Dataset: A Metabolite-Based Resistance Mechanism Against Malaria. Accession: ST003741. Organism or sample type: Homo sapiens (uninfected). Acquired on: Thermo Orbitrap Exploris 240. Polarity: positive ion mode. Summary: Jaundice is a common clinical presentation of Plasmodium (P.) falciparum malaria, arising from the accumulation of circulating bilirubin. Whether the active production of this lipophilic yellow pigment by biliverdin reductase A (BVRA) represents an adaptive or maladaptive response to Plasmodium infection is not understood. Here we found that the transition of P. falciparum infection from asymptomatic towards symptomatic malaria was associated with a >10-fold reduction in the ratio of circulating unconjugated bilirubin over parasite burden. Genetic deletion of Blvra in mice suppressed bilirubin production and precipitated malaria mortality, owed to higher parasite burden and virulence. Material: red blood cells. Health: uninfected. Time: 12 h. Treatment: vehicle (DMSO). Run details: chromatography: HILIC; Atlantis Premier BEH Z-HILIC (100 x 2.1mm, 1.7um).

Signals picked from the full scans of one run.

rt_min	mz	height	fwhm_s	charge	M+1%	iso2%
0.78	291.2524	7.0e4	4	-	-	-
0.78	514.2961	6.7e4	5	-	-	-
0.78	498.2639	6.6e4	5	-	-	-
0.78	330.2632	6.4e4	10	-	-	-
0.78	484.2482	6.1e4	4	-	-	-
0.78	450.2016	6.0e4	7	-	-	-
0.80	442.3367	3.9e5	6	1	28	18
0.80	254.1019	3.7e5	6	-	-	-
0.80	119.0852	2.9e5	6	-	-	-
0.80	208.0965	2.4e5	6	-	-	-
0.80	178.0859	2.2e5	5	-	-	-
0.80	514.3152	2.0e5	6	1	40	-
0.80	397.2000	1.8e5	6	-	-	-
0.80	171.1376	1.8e5	5	-	-	-
0.80	135.0800	1.8e5	6	-	-	-
0.80	135.0778	1.7e5	6	-	-	-
0.80	277.2005	1.5e5	6	-	-	-
0.80	359.1596	1.5e5	7	1	25	-
0.80	293.1953	1.3e5	4	-	-	-
0.80	322.2581	1.3e5	6	-	-	-
0.80	368.2636	9.8e4	8	-	-	-
0.80	435.2116	8.7e4	6	-	-	-
0.80	673.2855	8.4e4	7	-	-	-
0.80	352.3052	7.7e4	7	-	-	-
0.80	400.3050	6.2e4	9	-	-	-
0.80	445.2326	6.0e4	4	-	-	-
0.80	882.4580	5.9e4	4	-	-	-
0.81	404.2061	5.4e5	6	1	26	-
0.81	387.1795	3.3e5	5	1	31	-
0.81	625.1774	3.3e5	7	1	37	50
0.81	255.1123	2.7e5	6	-	-	-
0.81	210.1122	2.0e5	7	-	-	-
0.81	198.1121	1.6e5	6	-	-	-
0.81	271.1072	1.5e5	6	-	-	-
0.81	629.1733	1.5e5	6	1	31	-
0.81	460.2960	1.3e5	5	-	-	-
0.81	391.1859	9.1e4	5	-	-	-
0.81	613.2645	8.2e4	6	-	-	-
0.81	382.2791	7.0e4	6	-	-	-
0.83	80.0493	5.0e5	6	-	-	-
0.83	384.2949	4.7e5	6	1	22	-
0.83	392.2174	2.6e5	5	1	21	-
0.83	214.1798	2.0e5	5	-	-	-
0.83	331.1282	1.5e5	9	-	-	-
0.83	443.2321	1.2e5	6	-	-	-
0.83	367.2681	1.2e5	6	-	-	-
0.83	369.1415	1.1e5	5	-	-	-
0.83	361.1752	1.1e5	9	-	-	-
0.83	324.2375	9.0e4	7	-	-	-
0.83	641.2592	8.8e4	6	-	-	-
0.83	227.1274	7.5e4	7	-	-	-
0.84	194.0808	4.6e5	7	1	11	-
0.84	272.1124	4.2e5	6	-	-	-
0.84	152.0703	3.5e5	5	-	-	-
0.84	480.2123	2.8e5	7	-	-	-
0.84	182.1535	2.6e5	5	-	-	-
0.84	326.2531	2.6e5	5	-	-	-
0.84	479.2045	2.3e5	6	-	-	-
0.84	82.0649	1.9e5	6	-	-	-
0.84	200.1641	1.8e5	6	-	-	-
0.84	481.2164	1.8e5	6	-	-	-
0.84	407.1804	1.6e5	7	-	-	-
0.84	478.1962	1.3e5	7	-	-	-
0.84	448.1858	1.2e5	5	-	-	-
0.84	542.2488	1.2e5	6	1	33	-
0.84	249.1692	9.4e4	4	-	-	-
0.84	657.2544	9.4e4	7	1	37	-
0.84	466.1963	8.4e4	8	-	-	-
0.84	354.2841	7.9e4	7	-	-	-
0.84	370.2791	7.6e4	5	-	-	-
0.84	256.2994	7.1e4	9	-	-	-
0.84	180.0651	7.0e4	6	-	-	-
0.86	375.1543	5.0e5	8	1	22	-
0.86	244.1903	3.0e5	4	-	-	-
0.86	226.1797	2.3e5	4	-	-	-
0.86	540.2327	2.0e5	6	1	36	-
0.86	226.1070	1.7e5	8	-	-	-
0.86	624.1692	1.0e5	7	-	-	-
0.86	599.2489	8.2e4	5	-	-	-
0.86	317.1489	8.0e4	6	-	-	-
0.86	510.2224	7.4e4	4	-	-	-
0.86	436.1859	7.1e4	4	-	-	-
0.87	377.1700	3.7e5	6	1	20	-
0.87	251.1385	2.5e5	4	-	-	-
0.87	296.2425	1.3e5	4	-	-	-
0.87	422.2278	1.0e5	4	-	-	-
0.87	496.2071	1.0e5	5	1	51	-
0.87	186.1485	1.0e5	4	-	-	-
0.87	508.2064	8.5e4	6	-	-	-
0.87	230.1746	7.5e4	4	-	-	-
0.87	498.2227	6.4e4	5	-	-	-
0.89	172.1328	5.6e5	6	-	-	-
0.89	450.3568	4.4e5	5	1	32	-
0.89	317.1125	4.0e5	4	-	-	-
0.89	448.3412	3.2e5	5	-	-	-
0.89	528.2328	3.0e5	4	1	34	-
0.89	242.1018	2.8e5	6	-	-	-
0.89	629.2592	2.4e5	3	-	-	-
0.89	378.2014	2.4e5	4	-	-	-
0.89	409.1597	2.0e5	6	-	-	-
0.89	285.1228	1.9e5	4	-	-	-
0.89	240.0862	1.9e5	8	-	-	-
0.89	228.1225	1.7e5	4	-	-	-
0.89	421.1595	1.5e5	4	-	-	-
0.89	452.3722	1.2e5	4	-	-	-
0.89	524.2016	1.2e5	6	-	-	-
0.89	228.2681	1.2e5	8	-	-	-
0.89	287.1385	1.1e5	7	-	-	-
0.89	395.1804	7.8e4	4	-	-	-
0.89	325.2478	7.4e4	6	-	-	-
0.89	155.1063	7.2e4	5	-	-	-
0.90	412.3412	6.1e5	4	-	-	-
0.90	268.1749	4.4e5	4	-	-	-
0.90	214.2525	3.5e5	4	-	-	-
0.90	198.1484	3.0e5	4	-	-	-
0.90	355.1257	2.6e5	4	-	-	-
0.90	237.1692	2.3e5	6	-	-	-
0.90	494.1911	2.2e5	4	1	27	-
0.90	216.1589	2.1e5	3	-	-	-
0.90	228.1589	1.3e5	4	-	-	-
0.90	116.1067	1.2e5	9	-	-	-
0.90	342.2114	9.8e4	4	-	-	-
0.92	270.1906	5.8e5	3	-	-	-
0.92	298.1853	4.7e5	5	-	-	-
0.92	370.2943	4.4e5	4	-	-	-
0.92	438.3203	4.2e5	4	-	-	-
0.92	450.3778	4.0e5	5	-	-	-
0.92	363.1542	3.8e5	4	-	-	-
0.92	423.1753	3.8e5	3	-	-	-
0.92	464.3358	3.0e5	4	-	-	-
0.92	442.3516	2.7e5	4	-	-	-
0.92	254.1592	2.3e5	5	-	-	-
0.92	244.1174	2.2e5	7	-	-	-
0.92	466.3513	2.2e5	4	-	-	-
0.92	650.4377	2.0e5	6	-	-	-
0.92	544.2275	1.9e5	3	-	-	-
0.92	223.1536	1.9e5	5	-	-	-
0.92	494.4041	1.8e5	4	-	-	-
0.92	349.1387	1.6e5	6	-	-	-
0.92	379.1492	1.5e5	9	-	-	-
0.92	232.1180	1.5e5	4	-	-	-
0.92	154.0859	1.4e5	8	-	-	-
0.92	183.1488	1.4e5	4	-	-	-
0.92	619.1623	7.8e4	4	-	-	-
0.92	184.1327	6.5e4	8	-	-	-
0.93	198.1596	6.2e5	4	-	-	-
0.93	282.1905	5.8e5	4	-	-	-
0.93	316.2111	5.6e5	6	-	-	-
0.93	209.1379	5.6e5	4	-	-	-
0.93	521.3433	5.0e5	3	-	-	-
0.93	319.1282	4.5e5	3	-	-	-
0.93	347.1229	4.2e5	4	-	-	-
0.93	508.3747	4.1e5	3	-	-	-
0.93	188.1277	4.1e5	4	-	-	-
0.93	214.1069	4.0e5	4	-	-	-
0.93	508.3385	3.6e5	3	-	-	-
0.93	186.2212	3.6e5	5	-	-	-
0.93	89.0594	3.6e5	3	-	-	-
0.93	202.1797	3.5e5	5	-	-	-
0.93	328.2322	3.2e5	4	-	-	-
0.93	125.1070	3.1e5	4	-	-	-
0.93	546.3532	3.1e5	3	-	-	-
0.93	314.1802	3.0e5	3	-	-	-
0.93	139.1226	2.9e5	4	-	-	-
0.93	122.0961	2.6e5	4	-	-	-
0.93	230.1018	2.6e5	4	-	-	-
0.93	510.3905	2.5e5	3	-	-	-
0.93	494.3595	2.3e5	3	-	-	-
0.93	552.4007	2.1e5	3	-	-	-
0.93	222.1484	1.9e5	4	-	-	-
0.93	210.1101	1.9e5	3	-	-	-
0.93	246.0966	1.7e5	3	-	-	-
0.93	188.1640	1.4e5	4	-	-	-
0.93	158.1536	1.2e5	7	-	-	-
0.93	594.3746	1.0e5	3	-	-	-
0.93	232.0811	1.0e5	3	-	-	-
0.93	272.1851	8.5e4	5	-	-	-
0.93	223.9879	7.4e4	7	-	-	-
0.93	157.1331	7.2e4	6	-	-	-
0.95	240.1801	5.4e5	13	-	-	-
0.95	76.0391	4.2e5	34	-	-	-
0.95	185.9830	3.2e5	7	-	-	-
0.95	151.0962	3.2e5	16	-	-	-
0.95	243.2789	3.0e5	3	-	-	-
0.95	186.9806	2.5e5	8	-	-	-
0.95	167.0125	1.7e5	5	-	-	-
0.95	181.9878	1.5e5	6	-	-	-
0.95	182.9847	1.5e5	6	-	-	-
0.95	613.1577	1.3e5	4	-	-	-
0.95	125.9859	1.2e5	4	-	-	-
0.95	178.1222	9.0e4	9	-	-	-
0.95	244.1538	8.7e4	7	-	-	-
0.95	794.2390	6.9e4	6	-	-	-
0.95	208.1328	5.9e4	7	-	-	-
0.97	97.0758	3.1e5	10	-	-	-
0.97	100.1118	2.9e5	9	1	6	-
0.97	98.0710	8.5e4	7	-	-	-
0.97	118.1224	7.7e4	9	-	-	-
0.97	73.0759	6.2e4	18	-	-	-
0.97	146.1536	6.1e4	6	-	-	-
0.98	118.0860	3.4e5	17	-	-	-
0.98	173.0781	2.2e5	14	-	-	-
0.98	131.1176	1.2e5	17	-	-	-
0.98	74.0599	8.2e4	66	-	-	-
0.98	243.1825	6.7e4	8	-	-	-
0.98	69.0446	6.6e4	26	-	-	-
1.00	90.0911	1.3e5	17	-	-	-
1.04	150.0547	5.0e5	13	1	8	-
1.06	388.3163	6.7e4	30	-	-	-
1.07	113.1071	2.3e5	19	-	-	-
1.12	232.1539	1.2e5	12	1	13	-
1.13	123.0550	6.2e5	12	-	-	-
1.15	196.1540	1.2e5	11	-	-	-
1.15	240.1610	7.3e4	11	-	-	-
1.17	175.0863	5.6e5	4	1	10	-
1.17	146.0598	1.1e5	3	-	-	-
1.18	124.0584	1.9e5	3	-	-	-
1.20	80.0203	3.0e5	6	1	10	-
1.20	157.0349	7.8e4	5	-	-	-
1.20	279.0929	6.1e4	27	-	-	-
1.23	375.3210	3.0e5	20	1	20	-
1.24	113.1071	2.9e5	14	1	7	-
1.24	115.1227	1.7e5	14	-	-	-
1.24	139.1227	1.5e5	22	-	-	-
1.26	88.0754	3.1e5	7	-	-	-
1.27	60.0442	3.6e5	12	-	-	-
1.29	74.0975	6.9e4	21	-	-	-
1.30	708.5101	4.1e5	20	-	-	-
1.30	343.3312	8.3e4	21	-	-	-
1.30	460.2684	7.5e4	10	-	-	-
1.30	616.1753	7.1e4	5	-	-	-
1.34	144.9819	2.5e5	6	-	-	-
1.35	315.1334	2.4e5	6	1	16	-
1.35	256.2995	5.9e4	30	-	-	-
1.37	709.5135	1.9e5	19	-	-	-
1.37	228.2682	1.2e5	21	-	-	-
1.37	360.3619	9.8e4	31	1	30	-
1.37	310.2219	8.2e4	6	-	-	-
1.37	333.1440	6.0e4	7	-	-	-
1.38	476.3057	1.2e5	14	1	24	-
1.38	146.9801	1.2e5	12	-	-	-
1.40	130.1587	2.8e5	5	-	-	-
1.40	388.2535	2.2e5	15	1	19	-
1.40	287.0804	2.0e5	134	1	13	-
1.40	253.2634	1.2e5	19	1	21	-
1.40	352.2324	8.7e4	20	-	-	-
1.41	393.1650	3.4e5	5	1	19	-
1.41	344.2273	3.0e5	13	1	17	-
1.41	283.1747	2.9e5	7	1	11	-
1.41	198.0757	2.0e5	4	-	-	-
1.41	328.2323	1.7e5	6	-	-	-
1.41	432.2796	1.6e5	14	-	-	-
1.43	170.1172	5.4e5	4	-	-	-
1.43	654.1314	4.1e5	4	1	39	29
1.43	318.2997	4.0e5	4	1	18	-
1.43	167.1540	3.4e5	5	-	-	-
1.43	188.1278	3.4e5	4	-	-	-
1.43	261.1304	3.1e5	3	-	-	-
1.43	277.1043	2.1e5	4	-	-	-
1.43	370.2945	1.6e5	5	-	-	-
1.43	528.2330	1.4e5	6	-	-	-
1.43	344.2789	1.3e5	5	-	-	-
1.43	242.1019	1.1e5	3	-	-	-
1.43	494.1912	1.0e5	3	-	-	-
1.43	328.2131	9.3e4	6	-	-	-
1.43	157.1696	6.6e4	3	-	-	-
1.44	274.2736	6.2e5	4	-	-	-
1.44	131.1621	5.0e5	4	-	-	-
1.44	619.1625	2.6e5	7	1	36	-
1.44	182.1900	1.1e5	6	-	-	-
1.44	246.1696	7.6e4	6	-	-	-
1.44	214.2526	7.4e4	18	-	-	-
1.44	335.1189	6.1e4	4	-	-	-
1.46	212.1489	2.3e5	5	-	-	-
1.46	233.0783	1.8e5	5	-	-	-
1.46	230.2475	8.1e4	7	-	-	-
1.46	133.0857	7.0e4	8	-	-	-
1.46	614.4824	6.4e4	122	-	-	-
1.47	68.4643	4.0e5	3	-	-	-
1.47	217.1043	2.2e5	5	-	-	-
1.47	284.1871	2.0e5	4	-	-	-
1.47	408.3677	1.3e5	67	-	-	-
1.47	68.5753	1.2e5	14	-	-	-
1.47	283.1906	7.6e4	7	-	-	-
1.47	177.1118	6.7e4	5	-	-	-
1.47	89.0595	6.7e4	6	-	-	-
1.47	298.1854	5.9e4	12	-	-	-
1.49	186.2213	3.8e5	5	-	-	-
1.49	391.1494	2.3e5	8	-	-	-
1.49	184.9852	1.4e5	10	-	-	-
1.49	722.1184	6.5e4	47	-	-	-
1.50	697.2110	1.4e5	6	1	50	-
1.50	288.2164	1.4e5	5	-	-	-
1.50	556.4411	8.0e4	42	-	-	-
1.50	144.0653	7.2e4	41	-	-	-
1.52	468.3886	1.3e5	40	1	26	-
1.52	512.4148	1.0e5	167	1	37	-
1.52	452.3938	1.0e5	190	1	44	-
1.52	520.3316	8.3e4	15	-	-	-
1.52	600.4667	6.1e4	52	-	-	-
1.54	186.2213	5.7e5	4	1	14	-
1.54	669.1783	3.9e5	8	1	33	21
1.54	661.2333	3.0e5	6	1	50	-
1.54	77.1326	2.2e5	4	-	-	-
1.54	68.6873	1.7e5	5	-	-	-
1.54	341.2429	1.5e5	6	-	-	-
1.54	364.3415	1.2e5	28	-	-	-
1.54	720.2340	1.1e5	20	-	-	-
1.54	526.4305	1.1e5	228	-	-	-
1.54	705.2425	9.5e4	9	-	-	-
1.54	262.2372	8.1e4	5	-	-	-
1.54	570.4565	8.1e4	195	-	-	-
1.54	226.1799	6.3e4	33	-	-	-
1.55	76.0391	4.5e5	14	-	-	-
1.55	286.2007	3.2e5	4	-	-	-
1.55	90.0547	2.5e5	47	-	-	-
1.55	617.2047	1.9e5	12	-	-	-
1.55	661.1732	1.9e5	5	1	39	-
1.55	68.2427	1.6e5	5	-	-	-
1.55	154.0452	1.4e5	13	-	-	-
1.55	407.1441	1.3e5	5	-	-	-
1.55	803.2960	1.2e5	6	1	52	-
1.55	336.3104	1.2e5	144	-	-	-
1.55	655.2069	1.0e5	12	1	43	-
1.55	496.4198	1.0e5	27	1	31	-
1.55	660.1656	7.0e4	8	-	-	-
1.55	540.4463	6.9e4	122	-	-	-
1.55	698.1407	5.9e4	7	-	-	-
1.57	63.9975	5.8e5	5	-	-	-
1.57	151.0962	5.6e5	4	-	-	-
1.57	379.1494	3.3e5	4	-	-	-
1.57	139.1227	3.3e5	4	-	-	-
1.57	697.1875	3.3e5	5	-	-	-
1.57	301.1176	3.2e5	4	-	-	-
1.57	316.2114	2.8e5	4	-	-	-
1.57	120.0475	2.3e5	5	-	-	-
1.57	173.0780	1.9e5	6	-	-	-
1.57	77.2441	1.7e5	5	-	-	-
1.57	62.0183	1.5e5	5	-	-	-
1.57	272.1851	9.7e4	3	-	-	-
1.57	576.2550	7.3e4	4	-	-	-
1.57	608.3840	6.3e4	11	-	-	-
1.58	61.0105	5.8e5	4	-	-	-
1.58	124.0584	5.5e5	3	-	-	-
1.58	482.3595	4.4e5	3	-	-	-
1.58	482.3232	4.4e5	3	-	-	-
1.58	468.3442	2.5e5	3	-	-	-
1.58	494.3228	2.5e5	3	-	-	-
1.58	530.4022	2.4e5	6	-	-	-
1.58	518.3215	2.4e5	3	-	-	-
1.58	521.3423	1.5e5	4	-	-	-
1.58	468.3078	1.4e5	3	-	-	-
1.58	454.3284	1.2e5	3	-	-	-
1.58	675.2118	1.2e5	15	1	58	-
1.58	125.1071	8.7e4	7	-	-	-
1.58	632.1694	7.7e4	11	-	-	-
1.58	584.4721	7.0e4	11	-	-	-
1.58	524.3587	6.7e4	10	-	-	-
1.58	142.1588	6.3e4	7	-	-	-
1.60	128.1431	2.0e5	3	-	-	-
1.60	706.2185	1.9e5	16	1	32	-
1.60	660.2124	1.2e5	20	1	45	-
1.60	68.4632	1.2e5	7	-	-	-
1.60	682.1679	9.8e4	20	-	-	-
1.61	184.1693	2.2e5	4	-	-	-
1.61	194.1171	1.5e5	6	-	-	-
1.61	620.1878	8.8e4	11	-	-	-
1.61	319.1218	7.8e4	4	-	-	-
1.61	691.1120	6.8e4	14	-	-	-
1.61	298.2736	6.3e4	54	-	-	-
1.63	94.0319	7.4e4	9	-	-	-
1.63	692.1055	6.4e4	31	-	-	-
1.64	293.1492	2.1e5	5	-	-	-
1.64	146.1537	1.8e5	4	-	-	-
1.66	61.0476	1.7e5	10	-	-	-
1.66	651.1446	1.4e5	47	1	52	-
1.66	674.1343	1.3e5	48	-	-	-
1.66	686.1688	1.2e5	23	-	-	-
1.66	708.5107	9.7e4	54	-	-	-
1.67	150.0547	3.9e5	4	-	-	-
1.67	139.0500	2.2e5	5	-	-	-
1.67	309.2267	9.6e4	248	-	-	-
1.67	617.1522	8.5e4	12	-	-	-
1.67	334.2220	5.9e4	7	-	-	-
1.69	223.1074	1.2e5	4	-	-	-
1.69	188.1642	8.7e4	7	-	-	-
1.69	350.3260	8.1e4	151	-	-	-
1.69	183.0760	7.1e4	6	-	-	-
1.71	195.1229	3.5e5	8	-	-	-
1.71	132.1017	2.7e5	78	-	-	-
1.71	690.1086	1.4e5	41	-	-	-
1.71	706.1445	7.2e4	50	-	-	-
1.72	80.0244	4.9e5	8	-	-	-
1.72	835.2856	1.3e5	8	1	53	18
1.72	675.1376	6.6e4	31	-	-	-
1.74	616.2082	1.8e5	6	-	-	-
1.77	102.1275	3.3e5	7	1	7	-
1.78	194.1173	2.1e5	23	-	-	-
1.78	88.1119	7.2e4	8	-	-	-
1.81	168.0698	9.5e4	11	-	-	-
